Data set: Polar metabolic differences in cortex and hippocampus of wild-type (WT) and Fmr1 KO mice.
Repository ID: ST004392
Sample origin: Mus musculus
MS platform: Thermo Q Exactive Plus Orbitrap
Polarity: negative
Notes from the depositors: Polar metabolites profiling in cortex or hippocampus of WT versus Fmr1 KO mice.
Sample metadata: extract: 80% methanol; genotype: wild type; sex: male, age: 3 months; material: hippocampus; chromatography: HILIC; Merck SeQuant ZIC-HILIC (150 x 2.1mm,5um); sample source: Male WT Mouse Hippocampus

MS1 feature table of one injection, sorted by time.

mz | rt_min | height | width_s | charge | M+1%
105.018 | 8.25 | 8.1e4 | 20 | - | -
96.019 | 8.25 | 5.3e4 | 7 | - | -
148.032 | 8.25 | 5.2e4 | 6 | - | -
73.568 | 8.25 | 5.2e4 | 17 | - | -
515.082 | 8.25 | 4.3e4 | 8 | - | -
407.201 | 8.25 | 7.6e4 | 8 | - | -
669.341 | 8.25 | 5.6e4 | 7 | - | -
365.052 | 8.25 | 4.5e4 | 18 | - | -
145.054 | 8.27 | 4.6e5 | 7 | - | -
121.028 | 8.27 | 4.1e5 | 34 | 1 | 14
257.078 | 8.27 | 3.9e5 | 10 | - | -
145.050 | 8.27 | 3.0e5 | 7 | - | -
159.065 | 8.27 | 2.6e5 | 48 | - | -
378.105 | 8.27 | 1.3e5 | 11 | - | -
187.108 | 8.27 | 1.2e5 | 13 | - | -
542.059 | 8.27 | 1.1e5 | 27 | - | -
229.000 | 8.27 | 8.0e4 | 3 | - | -
77.968 | 8.27 | 6.2e4 | 10 | - | -
285.072 | 8.27 | 5.0e4 | 11 | - | -
321.106 | 8.27 | 4.9e4 | 7 | - | -
346.003 | 8.28 | 7.5e4 | 7 | - | -
346.103 | 8.28 | 6.4e4 | 6 | - | -
314.088 | 8.28 | 5.7e4 | 10 | - | -
538.271 | 8.28 | 5.1e4 | 6 | - | -
356.051 | 8.28 | 5.0e4 | 14 | - | -
321.083 | 8.28 | 4.3e4 | 11 | - | -
648.285 | 8.28 | 4.3e4 | 7 | - | -
298.113 | 8.29 | 4.0e5 | 8 | 1 | 14
123.999 | 8.29 | 2.3e5 | 11 | - | -
276.131 | 8.29 | 1.4e5 | 8 | - | -
185.081 | 8.29 | 1.1e5 | 32 | - | -
733.211 | 8.29 | 1.1e5 | 6 | - | -
514.107 | 8.29 | 1.1e5 | 11 | - | -
97.039 | 8.29 | 7.5e4 | 14 | - | -
125.017 | 8.29 | 6.1e4 | 7 | - | -
201.113 | 8.29 | 5.3e4 | 6 | - | -
266.071 | 8.29 | 5.2e4 | 14 | - | -
507.150 | 8.29 | 4.8e4 | 7 | - | -
602.140 | 8.29 | 4.6e4 | 8 | - | -
385.146 | 8.29 | 4.1e4 | 7 | - | -
302.055 | 8.30 | 8.5e4 | 14 | - | -
258.081 | 8.30 | 5.4e4 | 7 | - | -
307.067 | 8.30 | 4.5e4 | 7 | - | -
541.058 | 8.32 | 4.6e5 | 27 | - | -
125.034 | 8.32 | 3.1e5 | 14 | - | -
302.100 | 8.32 | 3.0e5 | 30 | - | -
71.012 | 8.32 | 2.6e5 | 6 | - | -
84.044 | 8.32 | 2.0e5 | 18 | - | -
364.091 | 8.32 | 1.0e5 | 10 | - | -
243.062 | 8.32 | 8.6e4 | 16 | - | -
299.099 | 8.32 | 8.2e4 | 11 | - | -
336.106 | 8.32 | 8.1e4 | 10 | - | -
259.057 | 8.32 | 6.9e4 | 14 | - | -
143.034 | 8.32 | 6.7e4 | 6 | - | -
227.002 | 8.32 | 5.8e4 | 3 | - | -
232.102 | 8.32 | 4.7e4 | 20 | - | -
386.147 | 8.32 | 4.6e4 | 6 | - | -
313.113 | 8.32 | 2.0e5 | 7 | 1 | 10
275.089 | 8.32 | 1.1e5 | 7 | - | -
144.066 | 8.34 | 4.3e5 | 13 | - | -
261.073 | 8.34 | 4.2e5 | 10 | 1 | 17
170.045 | 8.34 | 4.0e5 | 11 | - | -
167.043 | 8.34 | 3.9e5 | 13 | - | -
337.090 | 8.34 | 2.3e5 | 8 | - | -
98.023 | 8.34 | 1.8e5 | 27 | - | -
493.053 | 8.34 | 1.5e5 | 8 | - | -
427.114 | 8.34 | 1.1e5 | 6 | - | -
294.029 | 8.34 | 1.0e5 | 11 | - | -
285.022 | 8.34 | 8.3e4 | 13 | - | -
96.976 | 8.34 | 7.5e4 | 14 | - | -
185.154 | 8.34 | 7.2e4 | 11 | - | -
255.077 | 8.34 | 5.7e4 | 9 | - | -
313.071 | 8.34 | 4.7e4 | 6 | - | -
173.045 | 8.34 | 4.5e4 | 10 | - | -
653.140 | 8.35 | 2.7e5 | 9 | 1 | 31
381.110 | 8.35 | 1.3e5 | 14 | - | -
277.059 | 8.35 | 9.8e4 | 9 | - | -
636.176 | 8.35 | 8.2e4 | 6 | - | -
511.161 | 8.35 | 6.8e4 | 7 | - | -
365.135 | 8.36 | 4.2e5 | 17 | - | -
787.118 | 8.36 | 3.7e5 | 10 | 1 | 41
316.034 | 8.36 | 3.0e5 | 8 | - | -
298.024 | 8.36 | 1.1e5 | 9 | - | -
249.055 | 8.36 | 8.5e4 | 17 | - | -
281.045 | 8.36 | 6.9e4 | 17 | - | -
314.019 | 8.36 | 5.1e4 | 4 | - | -
333.059 | 8.36 | 4.9e4 | 4 | - | -
292.059 | 8.37 | 3.2e5 | 8 | - | -
234.991 | 8.37 | 1.2e5 | 31 | - | -
665.069 | 8.37 | 7.2e4 | 10 | - | -
380.092 | 8.37 | 4.9e4 | 10 | - | -
254.034 | 8.37 | 4.8e4 | 10 | - | -
522.088 | 8.39 | 3.8e5 | 8 | 1 | 19
99.044 | 8.39 | 2.5e5 | 18 | - | -
145.118 | 8.39 | 1.5e5 | 11 | - | -
147.067 | 8.39 | 1.3e5 | 11 | - | -
95.979 | 8.39 | 1.1e5 | 8 | - | -
473.077 | 8.39 | 9.9e4 | 11 | - | -
314.067 | 8.39 | 6.4e4 | 7 | - | -
308.032 | 8.39 | 4.6e4 | 6 | - | -
317.285 | 8.39 | 4.5e4 | 10 | - | -
294.055 | 8.39 | 4.0e4 | 4 | - | -
200.056 | 8.41 | 4.0e5 | 11 | - | -
71.012 | 8.41 | 2.8e5 | 6 | - | -
505.106 | 8.41 | 2.4e5 | 12 | 1 | 23
124.017 | 8.41 | 2.1e5 | 4 | - | -
253.002 | 8.41 | 1.8e5 | 12 | - | -
157.086 | 8.41 | 1.6e5 | 8 | - | -
721.100 | 8.41 | 1.5e5 | 8 | - | -
596.085 | 8.41 | 1.5e5 | 13 | 1 | 28
367.052 | 8.41 | 1.5e5 | 10 | - | -
209.030 | 8.41 | 1.4e5 | 11 | - | -
917.479 | 8.41 | 1.3e5 | 4 | - | -
82.028 | 8.41 | 1.2e5 | 18 | - | -
182.045 | 8.41 | 1.1e5 | 6 | - | -
123.981 | 8.41 | 9.8e4 | 6 | - | -
115.039 | 8.41 | 9.6e4 | 27 | - | -
110.035 | 8.41 | 9.4e4 | 20 | - | -
97.149 | 8.41 | 8.1e4 | 32 | - | -
273.042 | 8.41 | 7.0e4 | 8 | - | -
371.083 | 8.41 | 6.3e4 | 7 | - | -
292.046 | 8.41 | 5.1e4 | 4 | - | -
596.119 | 8.41 | 4.8e4 | 7 | - | -
373.057 | 8.41 | 4.5e4 | 6 | - | -
345.064 | 8.41 | 4.1e4 | 21 | - | -
630.121 | 8.42 | 2.6e5 | 8 | 1 | 26
366.139 | 8.42 | 9.1e4 | 14 | - | -
423.095 | 8.42 | 8.1e4 | 7 | - | -
379.069 | 8.44 | 3.6e5 | 10 | - | -
162.048 | 8.44 | 1.8e5 | 18 | - | -
490.150 | 8.44 | 1.4e5 | 17 | 1 | 29
374.053 | 8.44 | 1.4e5 | 5 | - | -
204.051 | 8.44 | 1.2e5 | 11 | - | -
378.073 | 8.44 | 1.1e5 | 11 | - | -
357.027 | 8.44 | 1.0e5 | 7 | - | -
112.986 | 8.44 | 9.6e4 | 6 | - | -
249.008 | 8.44 | 5.6e4 | 6 | - | -
356.976 | 8.44 | 5.4e4 | 6 | - | -
375.038 | 8.44 | 4.2e5 | 15 | 1 | 15
175.099 | 8.46 | 3.7e5 | 10 | - | -
150.022 | 8.46 | 2.2e5 | 23 | - | -
189.003 | 8.46 | 1.8e5 | 10 | - | -
270.077 | 8.46 | 1.4e5 | 12 | - | -
163.999 | 8.46 | 1.0e5 | 8 | - | -
233.191 | 8.46 | 5.6e4 | 6 | - | -
392.064 | 8.46 | 5.6e4 | 4 | - | -
437.020 | 8.46 | 1.1e5 | 20 | - | -
390.049 | 8.46 | 8.8e4 | 10 | - | -
380.072 | 8.46 | 5.1e4 | 13 | - | -
124.015 | 8.48 | 4.5e5 | 7 | - | -
175.034 | 8.48 | 4.5e5 | 8 | - | -
175.047 | 8.48 | 4.4e5 | 7 | - | -
201.021 | 8.48 | 3.4e5 | 15 | - | -
108.011 | 8.48 | 2.3e5 | 16 | - | -
750.084 | 8.48 | 2.0e5 | 10 | - | -
278.002 | 8.48 | 1.3e5 | 7 | - | -
365.036 | 8.48 | 9.5e4 | 12 | - | -
436.024 | 8.48 | 4.7e4 | 14 | - | -
521.034 | 8.49 | 1.3e5 | 17 | - | -
335.095 | 8.49 | 8.1e4 | 21 | - | -
376.032 | 8.51 | 2.0e5 | 10 | - | -
73.028 | 8.51 | 2.0e5 | 25 | - | -
251.026 | 8.51 | 1.7e5 | 14 | - | -
273.000 | 8.51 | 1.3e5 | 14 | - | -
502.049 | 8.51 | 1.3e5 | 13 | - | -
200.024 | 8.51 | 9.7e4 | 7 | - | -
396.006 | 8.51 | 8.7e4 | 16 | 1 | 20
272.096 | 8.51 | 6.8e4 | 4 | - | -
396.018 | 8.51 | 6.5e4 | 13 | - | -
466.124 | 8.51 | 6.1e4 | 15 | - | -
503.043 | 8.51 | 8.1e4 | 11 | - | -
393.048 | 8.51 | 8.0e4 | 25 | - | -
646.049 | 8.51 | 5.7e4 | 11 | - | -
543.042 | 8.53 | 4.1e5 | 8 | 1 | 13
751.078 | 8.53 | 2.9e5 | 13 | - | -
278.998 | 8.53 | 2.9e5 | 17 | - | -
876.094 | 8.53 | 2.2e5 | 7 | - | -
113.034 | 8.53 | 1.2e5 | 16 | - | -
297.244 | 8.53 | 9.9e4 | 47 | - | -
411.983 | 8.53 | 6.7e4 | 14 | - | -
550.068 | 8.53 | 5.9e4 | 7 | - | -
262.226 | 8.53 | 5.6e4 | 3 | - | -
285.271 | 8.53 | 5.3e4 | 3 | - | -
668.056 | 8.53 | 2.0e5 | 10 | 1 | 20
286.978 | 8.53 | 1.5e5 | 20 | - | -
418.027 | 8.53 | 1.2e5 | 13 | - | -
302.044 | 8.53 | 1.2e5 | 14 | - | -
425.054 | 8.53 | 6.0e4 | 10 | - | -
127.003 | 8.55 | 2.2e5 | 18 | - | -
196.984 | 8.55 | 1.8e5 | 418 | - | -
557.104 | 8.55 | 1.7e5 | 14 | - | -
556.106 | 8.56 | 2.3e5 | 17 | - | -
322.021 | 8.56 | 1.6e5 | 13 | - | -
306.132 | 8.56 | 5.5e4 | 6 | - | -
124.015 | 8.58 | 4.4e5 | 10 | - | -
124.022 | 8.58 | 4.1e5 | 7 | - | -
806.136 | 8.58 | 3.1e5 | 13 | - | -
250.020 | 8.58 | 1.2e5 | 13 | - | -
249.009 | 8.58 | 7.9e4 | 4 | - | -
548.045 | 8.58 | 6.8e4 | 20 | - | -
